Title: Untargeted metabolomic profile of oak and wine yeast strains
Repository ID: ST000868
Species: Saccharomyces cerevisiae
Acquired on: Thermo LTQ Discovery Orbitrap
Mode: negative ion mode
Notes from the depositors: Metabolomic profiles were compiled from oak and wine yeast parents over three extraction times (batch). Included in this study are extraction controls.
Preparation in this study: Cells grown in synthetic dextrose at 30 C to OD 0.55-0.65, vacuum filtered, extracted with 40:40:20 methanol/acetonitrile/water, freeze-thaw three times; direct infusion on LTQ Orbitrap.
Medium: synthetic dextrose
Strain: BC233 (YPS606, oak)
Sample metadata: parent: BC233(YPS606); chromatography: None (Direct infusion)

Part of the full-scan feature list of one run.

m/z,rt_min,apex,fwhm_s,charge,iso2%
656.834,0.11,2.6e5,4,-,-
314.865,0.11,9.3e4,6,-,-
657.175,0.11,8.6e4,4,-,-
164.170,0.11,8.4e4,3,-,-
72.944,0.11,6.5e4,5,-,-
72.993,0.11,5.6e4,12,-,-
72.971,0.11,4.0e4,5,-,-
254.876,0.11,3.9e4,3,-,-
72.990,0.11,3.4e4,3,-,-
216.910,0.12,3.2e6,10,-,-
271.229,0.12,3.7e5,10,-,-
218.906,0.12,2.5e5,10,-,-
254.221,0.12,1.4e5,8,-,-
369.040,0.12,1.2e5,4,-,-
164.053,0.12,8.9e4,6,-,-
297.244,0.12,8.9e4,11,-,-
300.264,0.12,5.3e4,11,-,-
485.714,0.12,4.9e4,10,-,-
339.201,0.12,4.7e4,4,-,-
72.938,0.12,4.4e4,3,-,-
488.988,0.12,2.7e4,2,-,-
171.140,0.13,2.8e5,10,-,-
656.449,0.13,2.7e5,8,-,-
326.565,0.13,2.0e5,4,-,-
282.253,0.13,1.8e5,10,-,-
97.960,0.13,1.7e5,11,-,-
472.783,0.13,1.5e5,9,-,-
314.878,0.13,1.4e5,6,-,-
81.954,0.13,1.3e5,9,-,-
132.997,0.13,6.1e4,13,-,-
195.928,0.13,6.0e4,8,-,-
699.430,0.13,4.7e4,6,-,-
451.330,0.13,4.4e4,4,-,-
180.060,0.13,3.9e4,6,-,-
236.894,0.13,3.3e4,7,-,-
128.036,0.14,1.8e5,15,-,-
450.801,0.14,8.1e4,6,-,-
72.940,0.14,5.1e4,15,-,-
313.239,0.14,4.5e4,9,-,-
116.072,0.14,3.6e4,9,-,-
